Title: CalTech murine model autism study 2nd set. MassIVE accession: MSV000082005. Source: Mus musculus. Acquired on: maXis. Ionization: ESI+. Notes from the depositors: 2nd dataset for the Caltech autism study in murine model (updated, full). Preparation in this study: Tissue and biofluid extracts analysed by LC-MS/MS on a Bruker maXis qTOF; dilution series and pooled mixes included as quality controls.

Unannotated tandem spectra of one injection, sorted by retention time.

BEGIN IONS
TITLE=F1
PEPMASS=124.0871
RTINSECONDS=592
124.090 100
81.056 28
END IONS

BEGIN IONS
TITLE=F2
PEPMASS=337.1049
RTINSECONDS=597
337.108 100
335.191 18
285.890 12
308.999 11
210.882 10
289.893 10
223.093 10
135.971 9
115.084 9
280.129 9
292.903 9
277.213 8
252.089 8
185.993 8
END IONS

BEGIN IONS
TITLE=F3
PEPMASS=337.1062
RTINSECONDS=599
337.110 100
215.150 17
178.936 15
335.294 15
260.952 14
194.116 14
278.248 12
255.084 11
265.010 10
270.026 10
313.859 10
254.884 9
266.895 9
181.086 9
END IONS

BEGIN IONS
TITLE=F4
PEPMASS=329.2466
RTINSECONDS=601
329.245 100
175.150 14
311.235 14
145.101 14
131.087 12
189.168 12
117.071 12
121.103 10
159.117 10
173.136 10
269.185 9
215.185 9
245.896 8
177.133 8
END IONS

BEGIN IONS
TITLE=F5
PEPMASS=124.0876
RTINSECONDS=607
124.086 100
115.955 36
END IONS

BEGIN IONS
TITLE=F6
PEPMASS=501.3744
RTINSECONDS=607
501.373 100
292.835 11
190.902 10
498.276 10
105.072 9
261.176 9
287.010 9
486.150 8
82.946 7
179.106 7
269.017 7
358.894 7
443.045 7
246.887 6
END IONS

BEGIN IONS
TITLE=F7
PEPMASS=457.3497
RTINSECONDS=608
457.355 100
367.199 8
443.082 6
140.986 5
378.066 4
269.974 4
283.058 4
358.165 4
234.122 4
305.320 4
397.948 4
276.930 4
455.721 4
235.047 3
END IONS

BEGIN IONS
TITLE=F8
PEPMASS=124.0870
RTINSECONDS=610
124.087 100
84.960 13
END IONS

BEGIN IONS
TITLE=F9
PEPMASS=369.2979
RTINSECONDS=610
369.296 100
276.934 15
317.218 14
367.200 14
306.158 13
221.932 13
238.920 12
257.065 12
220.903 11
272.873 11
240.916 9
244.288 9
205.904 7
296.837 7
END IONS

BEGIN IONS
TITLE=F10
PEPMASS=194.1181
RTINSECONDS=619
194.120 100
158.048 15
187.945 10
150.990 8
135.029 7
176.114 7
120.079 5
END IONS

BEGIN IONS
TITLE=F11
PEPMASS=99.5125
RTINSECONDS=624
97.011 100
79.017 37
88.005 37
END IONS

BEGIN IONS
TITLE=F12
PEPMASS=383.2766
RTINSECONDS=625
383.280 100
155.067 12
338.361 11
165.089 11
381.263 10
175.140 9
350.279 9
360.848 9
365.145 9
336.865 9
361.215 9
117.960 9
187.953 9
290.091 8
END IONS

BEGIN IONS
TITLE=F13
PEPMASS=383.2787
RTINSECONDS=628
383.274 100
345.299 18
148.912 12
143.012 10
260.904 10
314.110 9
360.863 9
366.355 9
323.254 8
210.931 8
248.083 8
279.870 7
299.224 7
331.305 7
END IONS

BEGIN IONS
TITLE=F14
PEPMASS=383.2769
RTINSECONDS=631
383.279 100
321.286 12
164.022 10
230.896 10
259.138 10
187.053 9
336.041 9
121.100 8
241.079 7
273.958 7
222.895 6
256.894 6
321.325 6
276.891 5
END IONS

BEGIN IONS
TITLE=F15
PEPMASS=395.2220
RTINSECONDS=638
372.206 100
191.020 60
349.187 58
331.182 48
390.213 35
185.014 34
367.202 29
174.989 28
354.773 24
189.005 22
333.178 22
181.053 21
91.969 21
212.030 19
END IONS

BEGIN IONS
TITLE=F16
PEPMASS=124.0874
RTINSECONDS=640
124.085 100
78.034 13
84.061 10
119.953 9
96.048 8
116.972 5
END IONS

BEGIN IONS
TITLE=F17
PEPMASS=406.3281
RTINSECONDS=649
406.326 100
360.316 27
177.103 18
127.075 16
366.406 16
146.108 15
205.986 14
404.252 14
382.860 13
221.178 12
366.836 12
304.865 11
361.318 11
221.152 10
END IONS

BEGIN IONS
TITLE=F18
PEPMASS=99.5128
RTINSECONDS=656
97.010 100
88.005 82
98.008 31
89.003 27
97.973 20
92.950 14
END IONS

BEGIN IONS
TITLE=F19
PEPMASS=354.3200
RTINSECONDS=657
331.304 100
354.317 58
332.305 31
85.101 18
95.015 16
131.089 15
349.312 14
313.303 12
119.063 9
351.856 9
83.023 9
147.074 8
333.278 8
131.968 7
END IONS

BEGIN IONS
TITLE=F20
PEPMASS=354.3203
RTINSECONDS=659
354.321 100
331.303 90
111.108 27
332.303 22
349.327 22
131.090 19
314.296 17
97.099 16
239.217 14
313.290 13
249.215 13
333.304 13
111.066 12
115.966 11
END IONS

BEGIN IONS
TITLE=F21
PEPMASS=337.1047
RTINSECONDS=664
337.107 100
230.872 14
254.898 12
103.077 11
214.872 9
288.868 9
315.828 9
335.292 8
111.078 8
211.885 8
229.881 8
180.919 7
295.854 7
298.313 7
END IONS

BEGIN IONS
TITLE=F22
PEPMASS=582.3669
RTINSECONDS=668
582.370 100
229.144 6
579.902 5
580.405 4
359.199 4
579.356 3
175.073 3
115.035 3
352.798 3
219.104 2
475.286 2
80.946 2
87.043 2
292.345 2
END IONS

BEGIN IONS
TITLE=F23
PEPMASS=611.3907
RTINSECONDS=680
611.388 100
608.908 14
87.043 13
609.412 10
588.882 5
588.392 4
117.083 4
609.279 4
318.040 3
357.185 3
229.149 3
166.127 3
548.709 3
240.050 3
END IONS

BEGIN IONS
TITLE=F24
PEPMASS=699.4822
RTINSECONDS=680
699.477 100
696.998 10
688.983 5
697.493 4
233.177 4
236.948 3
295.859 3
536.068 3
340.188 3
596.951 3
688.511 3
485.154 2
581.692 2
243.971 2
END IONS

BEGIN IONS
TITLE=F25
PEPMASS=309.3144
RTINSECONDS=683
270.280 100
309.312 35
271.282 14
125.093 13
292.023 13
221.227 12
81.069 11
266.947 11
111.104 10
211.917 10
95.084 9
284.883 8
227.035 7
85.097 7
END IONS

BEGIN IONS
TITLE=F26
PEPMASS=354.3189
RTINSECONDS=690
354.318 100
331.304 94
133.978 35
313.292 29
95.016 26
77.005 24
333.305 20
332.309 20
107.057 16
89.041 16
299.032 16
349.315 16
97.104 14
117.071 14
END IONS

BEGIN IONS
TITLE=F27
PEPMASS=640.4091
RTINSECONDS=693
640.412 100
637.938 16
87.043 7
638.433 7
637.862 4
313.839 4
618.419 4
153.004 3
391.301 3
637.681 3
138.013 2
320.227 2
120.080 2
157.126 2
END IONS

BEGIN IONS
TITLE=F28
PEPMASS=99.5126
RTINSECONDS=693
97.009 100
88.004 26
89.003 21
98.005 13
END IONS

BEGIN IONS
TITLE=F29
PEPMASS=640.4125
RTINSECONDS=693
640.411 100
637.940 9
87.044 8
638.454 7
617.409 2
617.899 2
507.808 2
633.085 2
215.153 2
186.132 2
234.189 2
353.035 2
391.310 1
81.032 1
END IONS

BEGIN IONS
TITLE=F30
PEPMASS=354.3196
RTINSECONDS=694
331.306 100
354.319 58
75.028 30
117.073 21
312.321 18
76.030 16
113.077 14
77.006 14
317.319 13
306.256 12
131.091 11
211.057 11
217.080 11
216.923 11
END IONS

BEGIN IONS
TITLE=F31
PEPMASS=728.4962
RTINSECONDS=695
728.500 100
726.533 15
726.016 5
233.176 4
313.200 3
724.615 3
117.093 3
692.811 3
273.197 3
724.497 2
215.145 2
685.436 2
253.049 2
687.521 2
END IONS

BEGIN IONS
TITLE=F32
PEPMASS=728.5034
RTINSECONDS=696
728.497 100
726.529 7
726.002 4
177.126 3
117.092 3
726.471 3
640.893 2
679.461 2
725.150 2
712.098 2
184.077 2
186.124 2
427.430 2
172.094 2
END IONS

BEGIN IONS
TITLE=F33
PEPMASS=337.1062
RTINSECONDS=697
337.103 100
298.308 32
189.874 12
254.896 12
325.034 12
327.747 11
299.319 10
304.734 10
256.259 9
95.084 8
314.247 8
309.903 7
314.808 6
291.875 6
END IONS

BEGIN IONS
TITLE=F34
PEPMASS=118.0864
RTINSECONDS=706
118.086 100
94.944 2
END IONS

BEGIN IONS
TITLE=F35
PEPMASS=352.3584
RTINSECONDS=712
352.357 100
157.001 16
181.126 11
239.118 9
206.003 9
230.140 9
323.963 9
256.269 8
290.839 7
309.848 7
310.349 7
349.872 6
324.360 5
END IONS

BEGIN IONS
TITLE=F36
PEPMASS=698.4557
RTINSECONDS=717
698.452 100
695.970 15
696.476 12
87.044 5
675.952 4
675.472 2
229.146 2
696.057 2
88.045 2
258.162 2
200.125 2
99.081 1
285.210 1
672.034 1
END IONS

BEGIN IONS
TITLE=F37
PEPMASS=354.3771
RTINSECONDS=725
284.296 100
194.893 19
331.315 19
285.193 15
80.948 13
267.885 13
81.070 12
166.170 12
326.837 11
165.980 11
285.295 11
349.315 11
119.072 10
352.354 10
END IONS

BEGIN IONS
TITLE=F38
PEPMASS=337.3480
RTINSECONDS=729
337.348 100
298.304 15
308.904 12
172.136 11
88.078 11
99.118 10
127.109 10
202.959 10
256.889 9
287.350 9
331.382 9
93.057 9
111.119 9
321.334 8
END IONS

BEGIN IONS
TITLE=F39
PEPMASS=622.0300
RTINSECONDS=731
622.030 100
619.369 24
540.004 12
477.995 11
620.366 9
393.984 6
327.202 5
331.953 5
243.944 4
475.991 4
190.903 4
573.358 4
228.977 4
244.929 4
END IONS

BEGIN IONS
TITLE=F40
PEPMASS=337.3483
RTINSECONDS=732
337.351 100
267.266 20
85.099 14
221.131 10
123.122 9
107.084 9
313.888 8
335.304 8
137.130 8
172.850 8
198.157 8
99.108 7
141.162 7
153.091 7
END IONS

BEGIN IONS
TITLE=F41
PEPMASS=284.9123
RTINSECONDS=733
261.892 100
279.911 81
263.898 57
228.899 55
230.874 43
253.907 37
238.881 32
115.968 31
230.894 28
235.902 28
210.884 27
242.291 26
280.905 25
283.255 23
END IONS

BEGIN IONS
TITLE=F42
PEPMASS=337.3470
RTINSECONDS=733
337.350 100
256.892 14
95.086 14
194.897 13
227.932 11
297.011 11
83.080 10
97.099 10
296.299 10
162.905 9
224.097 9
185.877 7
237.088 7
317.206 7
END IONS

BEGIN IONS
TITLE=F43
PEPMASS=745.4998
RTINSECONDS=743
87.044 100
229.143 43
203.128 33
200.124 29
117.091 27
81.030 21
233.178 16
261.172 15
258.166 14
316.203 10
291.225 10
359.202 9
175.131 8
668.235 7
END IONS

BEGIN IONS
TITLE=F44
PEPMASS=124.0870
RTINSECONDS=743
124.086 100
92.018 5
END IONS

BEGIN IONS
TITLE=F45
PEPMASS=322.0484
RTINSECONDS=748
322.051 100
278.022 25
210.885 21
260.012 19
230.014 18
282.287 15
227.980 14
230.863 13
248.018 11
307.990 11
308.050 11
191.850 11
196.978 11
279.020 11
END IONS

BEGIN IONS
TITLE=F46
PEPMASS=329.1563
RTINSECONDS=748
329.158 100
281.906 31
263.893 25
245.886 20
230.896 13
230.934 11
205.888 10
265.893 10
309.222 10
264.885 9
253.915 9
327.175 9
262.900 8
113.097 8
END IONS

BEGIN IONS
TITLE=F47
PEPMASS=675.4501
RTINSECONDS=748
675.452 100
673.469 7
672.969 7
631.388 4
652.438 4
87.045 4
329.107 4
335.124 4
268.835 3
662.186 3
101.096 3
373.319 3
138.054 3
266.157 3
END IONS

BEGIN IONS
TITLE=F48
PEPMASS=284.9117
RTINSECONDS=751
261.894 100
279.901 82
242.291 68
220.870 67
251.908 66
243.171 51
284.909 51
171.021 43
263.889 41
121.062 39
235.914 37
252.908 35
126.968 33
89.064 30
END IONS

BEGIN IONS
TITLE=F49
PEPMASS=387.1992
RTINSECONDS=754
387.198 100
385.255 31
80.947 24
385.285 23
145.042 11
283.056 11
258.007 10
154.980 9
302.791 9
162.905 7
90.966 7
140.049 7
195.915 7
216.923 7
END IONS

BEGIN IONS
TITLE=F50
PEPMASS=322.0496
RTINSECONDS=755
322.049 100
308.031 34
290.021 29
278.032 22
208.897 19
260.013 17
282.936 17
156.056 13
277.997 12
231.976 12
231.908 11
117.963 9
251.869 9
294.078 9
END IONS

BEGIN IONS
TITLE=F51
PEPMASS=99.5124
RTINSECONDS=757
97.011 100
88.003 49
98.008 47
88.987 16
END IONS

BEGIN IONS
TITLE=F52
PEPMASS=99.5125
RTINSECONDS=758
99.512 100
97.008 48
END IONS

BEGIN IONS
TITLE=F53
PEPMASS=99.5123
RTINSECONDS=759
97.009 100
98.008 70
83.989 37
74.927 24
END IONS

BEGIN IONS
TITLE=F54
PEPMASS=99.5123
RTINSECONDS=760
97.008 100
93.004 36
88.006 25
74.937 21
END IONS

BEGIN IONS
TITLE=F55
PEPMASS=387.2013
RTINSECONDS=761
387.198 100
385.253 23
385.285 16
162.907 10
107.967 10
173.022 9
216.098 9
354.031 8
381.821 8
344.796 7
341.196 7
217.077 6
235.089 5
382.377 5
END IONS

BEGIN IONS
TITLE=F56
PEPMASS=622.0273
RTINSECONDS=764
622.025 100
619.363 20
620.368 7
540.007 4
274.934 4
558.028 4
477.987 3
87.039 3
250.920 3
573.359 3
331.951 3
353.953 3
411.988 3
413.977 3
END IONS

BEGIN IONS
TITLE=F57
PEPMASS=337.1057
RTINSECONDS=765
111.078 100
97.104 90
269.146 68
294.021 68
300.947 68
199.980 66
219.106 61
112.886 59
263.942 59
335.230 49
264.146 46
326.917 46
242.843 44
227.247 41
END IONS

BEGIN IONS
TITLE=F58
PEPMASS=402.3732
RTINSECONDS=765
402.375 100
150.089 15
209.921 14
353.194 13
193.156 12
338.027 12
140.962 11
162.890 9
286.826 9
353.828 8
356.810 8
80.948 8
124.089 8
203.046 8
END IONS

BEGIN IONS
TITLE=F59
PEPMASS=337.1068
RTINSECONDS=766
337.106 100
184.883 23
325.251 16
138.908 15
83.087 14
121.101 13
313.875 13
162.909 12
273.897 12
248.111 11
191.031 10
333.336 10
82.941 10
245.095 10
END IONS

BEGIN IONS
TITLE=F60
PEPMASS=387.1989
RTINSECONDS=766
387.199 100
80.946 38
385.280 34
339.348 17
170.033 16
288.050 13
385.203 13
162.903 12
385.157 11
246.920 11
355.279 11
344.047 10
146.032 10
282.756 10
END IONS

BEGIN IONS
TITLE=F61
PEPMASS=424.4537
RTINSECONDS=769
424.451 100
200.205 6
419.099 2
218.855 2
336.323 2
140.067 2
340.324 2
80.958 2
361.818 2
422.460 2
319.990 2
356.821 2
262.077 2
364.924 2
END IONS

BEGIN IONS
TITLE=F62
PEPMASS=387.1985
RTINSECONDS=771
387.198 100
385.254 57
80.945 22
341.199 17
143.135 17
300.026 15
217.062 12
266.824 11
261.010 10
328.328 10
201.085 10
343.927 9
116.969 9
147.084 9
END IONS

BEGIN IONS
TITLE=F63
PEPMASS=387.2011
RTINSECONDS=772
387.199 100
385.264 65
329.318 23
213.078 18
269.165 16
287.096 14
157.142 14
247.888 14
279.984 14
97.069 13
385.186 12
219.030 11
190.906 10
302.025 10
END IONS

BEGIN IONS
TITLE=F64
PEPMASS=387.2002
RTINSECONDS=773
387.200 100
385.265 32
385.320 12
80.946 11
190.907 11
125.135 11
329.327 10
379.818 9
292.181 7
283.163 6
210.194 6
342.772 6
137.969 6
170.008 6
END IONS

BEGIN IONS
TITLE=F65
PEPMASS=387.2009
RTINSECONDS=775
387.196 100
385.257 57
80.948 20
341.189 10
184.899 10
207.030 10
385.143 9
162.906 9
354.781 8
241.105 8
379.840 8
226.901 7
385.307 7
363.824 7
END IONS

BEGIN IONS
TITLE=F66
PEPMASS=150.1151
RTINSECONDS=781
150.117 100
132.099 18
135.108 15
91.057 14
135.090 7
80.946 5
136.106 5
80.930 4
135.058 3
END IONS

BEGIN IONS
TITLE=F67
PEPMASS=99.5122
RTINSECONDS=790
99.511 100
97.009 78
88.004 24
89.004 23
END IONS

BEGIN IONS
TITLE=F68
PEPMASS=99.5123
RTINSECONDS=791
97.010 100
88.005 24
92.949 9
74.940 8
END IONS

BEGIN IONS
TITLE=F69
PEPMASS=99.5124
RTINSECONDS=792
97.010 100
88.004 64
97.991 24
97.067 7
END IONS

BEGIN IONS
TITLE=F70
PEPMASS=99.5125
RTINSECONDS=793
97.011 100
88.006 20
74.938 20
98.006 19
92.948 12
95.995 10
89.001 9
87.004 8
END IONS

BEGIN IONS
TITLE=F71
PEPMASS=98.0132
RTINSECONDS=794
88.004 100
98.012 64
93.003 35
96.007 32
92.934 27
END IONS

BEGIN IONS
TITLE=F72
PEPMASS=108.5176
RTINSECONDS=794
98.014 100
106.014 21
97.009 15
97.948 13
80.895 10
89.909 9
89.949 8
88.004 7
78.998 7
98.952 7
92.948 5
89.009 4
END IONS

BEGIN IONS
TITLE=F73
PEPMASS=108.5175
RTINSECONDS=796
98.013 100
97.009 10
99.018 6
100.015 5
89.014 5
79.937 3
94.011 3
106.013 3
86.985 3
96.015 3
87.040 3
END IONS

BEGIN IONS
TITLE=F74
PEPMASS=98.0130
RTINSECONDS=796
88.004 100
98.014 88
89.950 19
END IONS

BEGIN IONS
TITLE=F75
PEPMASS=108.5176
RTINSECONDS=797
98.013 100
97.009 39
106.017 28
107.015 18
88.007 14
87.002 11
89.009 10
78.997 10
96.003 9
97.972 8
86.008 6
86.986 6
106.002 6
87.066 5
END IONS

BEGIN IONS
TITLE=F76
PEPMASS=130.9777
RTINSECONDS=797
111.020 100
119.013 64
120.965 62
97.009 42
126.969 38
119.970 31
106.022 16
100.016 15
120.028 14
88.006 13
120.946 12
96.939 11
87.934 10
108.948 10
END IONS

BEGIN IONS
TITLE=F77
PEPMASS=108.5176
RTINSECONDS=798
98.014 100
100.010 15
106.007 14
96.005 12
88.002 11
105.980 9
88.021 9
97.009 8
87.002 8
83.928 6
95.009 6
88.951 5
END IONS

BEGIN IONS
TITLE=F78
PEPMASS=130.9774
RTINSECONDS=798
119.015 100
97.009 67
111.020 56
106.018 34
112.021 29
128.014 25
120.024 25
91.012 23
119.971 23
120.963 22
88.006 18
89.002 16
100.068 14
86.095 13
END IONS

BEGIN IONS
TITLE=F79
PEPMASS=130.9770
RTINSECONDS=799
119.012 100
120.023 40
88.953 37
109.020 36
111.019 35
107.013 35
106.015 32
116.971 24
97.020 19
88.002 17
119.975 17
112.018 16
120.965 12
119.945 12
END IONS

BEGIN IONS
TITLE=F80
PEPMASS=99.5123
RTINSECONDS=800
97.010 100
98.009 39
88.004 26
87.004 25
96.009 17
88.999 13
96.024 9
97.991 7
89.026 6
79.017 6
88.936 5
96.932 5
97.082 5
74.935 5
END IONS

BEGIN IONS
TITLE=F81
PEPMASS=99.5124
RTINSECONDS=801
97.010 100
88.004 40
87.004 34
96.010 33
98.008 31
88.025 12
89.001 11
97.981 11
79.018 8
92.947 6
90.948 4
78.998 3
END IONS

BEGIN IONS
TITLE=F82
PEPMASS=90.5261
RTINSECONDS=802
87.005 100
88.004 41
88.023 37
77.981 17
79.018 15
END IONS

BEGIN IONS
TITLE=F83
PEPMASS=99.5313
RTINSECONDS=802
97.009 100
88.004 28
88.024 28
87.003 21
96.009 20
98.005 17
90.957 11
97.045 7
98.030 6
87.936 6
END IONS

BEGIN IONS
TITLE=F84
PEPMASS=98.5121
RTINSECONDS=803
87.004 100
96.009 56
95.012 38
97.010 36
77.998 35
88.008 24
90.952 15
86.007 12
END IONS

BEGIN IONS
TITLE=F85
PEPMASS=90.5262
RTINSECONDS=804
87.005 100
88.022 77
79.016 25
88.005 19
78.000 9
89.004 7
84.994 6
88.068 4
END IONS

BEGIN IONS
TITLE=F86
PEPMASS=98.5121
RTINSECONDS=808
87.004 100
96.009 96
86.006 13
90.945 8
97.009 7
78.001 5
95.011 5
90.007 5
95.985 4
87.028 3
END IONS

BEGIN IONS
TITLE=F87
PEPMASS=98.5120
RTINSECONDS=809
87.004 100
96.009 75
77.998 11
97.008 7
95.012 6
90.949 4
82.996 4
89.996 3
END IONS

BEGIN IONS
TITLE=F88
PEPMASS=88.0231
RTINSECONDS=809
86.006 100
77.983 18
END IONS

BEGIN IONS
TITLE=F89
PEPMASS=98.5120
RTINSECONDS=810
87.004 100
96.009 75
90.948 12
77.998 6
97.007 6
86.006 4
88.009 4
79.021 4
END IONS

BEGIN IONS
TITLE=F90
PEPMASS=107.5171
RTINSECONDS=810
93.020 100
84.016 64
102.027 44
99.012 23
77.001 19
104.023 19
86.006 15
79.943 15
96.009 15
82.979 12
END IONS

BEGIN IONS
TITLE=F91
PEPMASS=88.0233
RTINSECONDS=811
86.007 100
78.000 37
END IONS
